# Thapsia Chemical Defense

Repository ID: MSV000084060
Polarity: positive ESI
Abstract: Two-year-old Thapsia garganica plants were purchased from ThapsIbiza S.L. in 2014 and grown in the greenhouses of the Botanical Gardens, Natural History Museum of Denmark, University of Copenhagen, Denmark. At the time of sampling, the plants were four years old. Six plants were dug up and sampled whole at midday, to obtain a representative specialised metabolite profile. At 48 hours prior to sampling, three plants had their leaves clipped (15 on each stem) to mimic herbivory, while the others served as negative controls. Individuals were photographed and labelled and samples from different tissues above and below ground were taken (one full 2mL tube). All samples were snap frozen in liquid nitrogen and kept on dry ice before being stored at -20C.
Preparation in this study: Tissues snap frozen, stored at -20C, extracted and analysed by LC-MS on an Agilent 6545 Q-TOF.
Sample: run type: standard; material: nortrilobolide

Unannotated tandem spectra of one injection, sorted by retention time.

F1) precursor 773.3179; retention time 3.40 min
341.1722 <21>;
385.1622 <225>;
429.1519 <119>;
729.3245 <21>;
773.3161 <999>

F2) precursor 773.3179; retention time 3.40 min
341.1720 <175>;
385.1624 <999>;
386.1653 <41>;
429.1521 <662>;
773.3145 <451>

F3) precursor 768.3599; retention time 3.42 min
239.1424 <40>;
271.1690 <885>;
283.1332 <82>;
285.1484 <64>;
299.1638 <101>;
301.1427 <40>;
313.1424 <206>;
315.1580 <75>;
317.1742 <340>;
345.1692 <646>;
357.1327 <258>;
361.1653 <96>;
389.1582 <251>;
723.3397 <49>;
751.3319 <999>;
752.3352 <50>;
768.3585 <650>

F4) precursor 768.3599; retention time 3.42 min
211.1473 <75>;
239.1427 <83>;
257.1527 <44>;
271.1695 <999>;
272.1718 <44>;
283.1320 <176>;
285.1485 <147>;
299.1633 <126>;
301.1433 <66>;
311.1273 <47>;
313.1434 <299>;
315.1577 <87>;
317.1749 <228>;
327.1588 <45>;
329.1382 <86>;
345.1696 <230>;
357.1329 <437>;
389.1587 <78>

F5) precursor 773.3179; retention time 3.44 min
341.1728 <130>;
367.1522 <56>;
385.1630 <999>;
429.1527 <552>;
773.3157 <725>

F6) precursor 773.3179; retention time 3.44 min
341.1728 <692>;
367.1521 <55>;
385.1629 <999>;
386.1663 <42>;
429.1521 <144>

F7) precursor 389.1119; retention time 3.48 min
149.0448 <418>;
167.0550 <47>;
207.0320 <125>;
223.0636 <999>;
281.0515 <406>;
297.0823 <226>;
355.0702 <111>

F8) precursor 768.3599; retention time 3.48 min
271.1691 <236>;
283.1321 <107>;
285.1475 <46>;
301.1434 <46>;
313.1433 <172>;
315.1597 <46>;
317.1756 <101>;
345.1691 <228>;
357.1333 <242>;
361.1653 <57>;
389.1603 <227>;
751.3340 <999>;
752.3365 <80>;
768.3594 <105>

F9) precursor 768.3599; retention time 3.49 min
183.1167 <111>;
197.1320 <308>;
209.0951 <103>;
211.1114 <137>;
211.1477 <627>;
223.1118 <128>;
225.1273 <314>;
239.1431 <836>;
241.0862 <87>;
241.1230 <237>;
241.1583 <131>;
255.1015 <148>;
255.1378 <151>;
257.1540 <117>;
267.1374 <160>;
269.1178 <518>;
271.1333 <300>;
271.1693 <944>;
283.1325 <999>;
285.1491 <680>;
299.1630 <134>;
301.1432 <93>;
311.1287 <148>;
313.1439 <793>;
315.1235 <151>;
315.1597 <123>;
329.1378 <195>;
357.1338 <349>

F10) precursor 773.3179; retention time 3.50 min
341.1725 <685>;
367.1521 <61>;
385.1627 <999>;
429.1524 <116>

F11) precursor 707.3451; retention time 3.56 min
197.1322 <43>;
211.1481 <112>;
239.1431 <99>;
271.1696 <999>;
271.2483 <55>;
299.1641 <59>;
313.1434 <145>;
317.1749 <113>;
345.1694 <82>

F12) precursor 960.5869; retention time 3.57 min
239.1434 <46>;
271.1700 <999>;
271.2487 <56>;
299.1644 <85>;
313.1437 <199>;
317.1751 <249>;
327.1591 <47>;
345.1699 <343>

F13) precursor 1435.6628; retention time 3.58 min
341.1724 <150>;
385.1628 <666>;
685.3350 <66>;
729.3255 <999>;
730.3280 <43>

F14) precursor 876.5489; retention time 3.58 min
83.0488 <85>;
99.0802 <74>;
143.0854 <176>;
161.0960 <86>;
189.0911 <71>;
199.0752 <75>;
205.0860 <71>;
215.1061 <55>;
217.0863 <149>;
231.1015 <198>;
259.0963 <225>;
259.1692 <68>;
277.1072 <263>;
319.1541 <146>;
347.1492 <191>;
349.1642 <86>;
365.1599 <122>;
375.1803 <46>;
447.2024 <71>;
463.2335 <999>;
523.2537 <93>

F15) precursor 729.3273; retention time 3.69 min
341.1721 <266>;
385.1627 <999>;
729.3251 <862>

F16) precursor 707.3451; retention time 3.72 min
157.1008 <44>;
169.1012 <54>;
183.1170 <62>;
197.1319 <370>;
211.1478 <999>;
212.1520 <59>;
221.1318 <46>;
225.1263 <176>;
239.1431 <856>;
240.1461 <41>;
241.1579 <49>;
257.1537 <91>;
267.1368 <143>;
271.1323 <356>;
271.1691 <779>;
285.1484 <579>;
299.1632 <94>;
313.1429 <466>;
327.1582 <74>

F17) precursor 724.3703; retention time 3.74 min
183.1163 <61>;
197.1320 <269>;
199.1469 <65>;
211.1477 <665>;
212.1509 <41>;
225.1267 <110>;
239.1430 <811>;
257.1542 <46>;
267.1382 <101>;
271.1321 <322>;
271.1689 <999>;
272.1723 <53>;
285.1481 <496>;
313.1427 <484>;
314.1464 <46>;
327.1586 <77>

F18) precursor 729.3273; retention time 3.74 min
341.1724 <215>;
385.1622 <999>;
729.3246 <799>

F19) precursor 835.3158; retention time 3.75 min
83.0489 <87>;
291.1227 <113>;
455.2039 <65>;
501.2091 <105>;
791.3242 <999>;
792.3278 <60>;
835.3143 <851>

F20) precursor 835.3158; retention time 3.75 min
55.0541 <101>;
83.0488 <999>;
291.1227 <118>;
385.1617 <72>;
455.2043 <581>;
499.1940 <58>;
501.2094 <238>;
691.2717 <107>;
791.3238 <66>

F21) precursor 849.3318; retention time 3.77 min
83.0487 <138>;
291.1223 <104>;
469.2208 <91>;
515.2216 <51>;
805.3413 <966>;
806.3420 <45>;
849.3307 <999>

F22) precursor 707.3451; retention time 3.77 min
197.1317 <45>;
211.1465 <110>;
239.1424 <97>;
271.1688 <999>;
285.1464 <81>;
299.1659 <65>;
313.1427 <325>;
317.1737 <44>;
327.1577 <95>;
345.1674 <138>;
647.2955 <62>

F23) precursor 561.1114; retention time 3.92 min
95.0835 <9>;
245.2266 <20>;
246.2311 <15>;
263.2371 <46>;
264.2398 <50>;
280.2636 <149>;
281.2674 <138>;
282.2706 <22>;
561.1111 <999>

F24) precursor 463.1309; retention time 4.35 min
73.0465 <187>;
149.0446 <123>;
207.0314 <240>;
223.0636 <646>;
266.9990 <141>;
281.0508 <999>;
341.0179 <49>;
355.0691 <322>

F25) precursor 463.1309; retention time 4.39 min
73.0465 <144>;
149.0444 <155>;
207.0320 <285>;
223.0635 <797>;
266.9989 <126>;
281.0512 <999>;
282.0505 <49>;
297.0822 <44>;
341.0184 <53>;
355.0700 <236>

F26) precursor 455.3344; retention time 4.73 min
171.0656 <999>;
171.1235 <125>;
171.1511 <43>;
356.7336 <40>;
455.3306 <736>

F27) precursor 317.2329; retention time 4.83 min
57.0688 <188>;
92.9822 <350>;
107.0859 <47>;
134.0674 <45>;
149.0446 <999>;
205.1065 <59>

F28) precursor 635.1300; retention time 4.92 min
60.0434 <140>;
90.9762 <93>;
158.9620 <270>;
159.0068 <15>;
159.0228 <18>;
193.0429 <130>;
193.0696 <14>;
226.9530 <180>;
226.9983 <26>;
227.8686 <20>;
228.2913 <51>;
263.1602 <208>;
277.1948 <89>;
280.2670 <165>;
290.2099 <36>;
293.7090 <15>;
486.5429 <35>;
517.2513 <73>;
619.0923 <50>;
635.1292 <999>

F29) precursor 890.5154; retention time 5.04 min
270.2794 <999>;
890.5160 <749>

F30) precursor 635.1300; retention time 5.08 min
56.0225 <306>;
56.0459 <32>;
134.9816 <303>;
136.9108 <174>;
226.9482 <264>;
226.9930 <18>;
249.1526 <235>;
266.1742 <400>;
266.2336 <17>;
315.2087 <196>;
369.8799 <46>;
383.1216 <51>;
394.6653 <35>;
579.2701 <65>;
631.2313 <21>;
631.5519 <23>;
635.1300 <999>
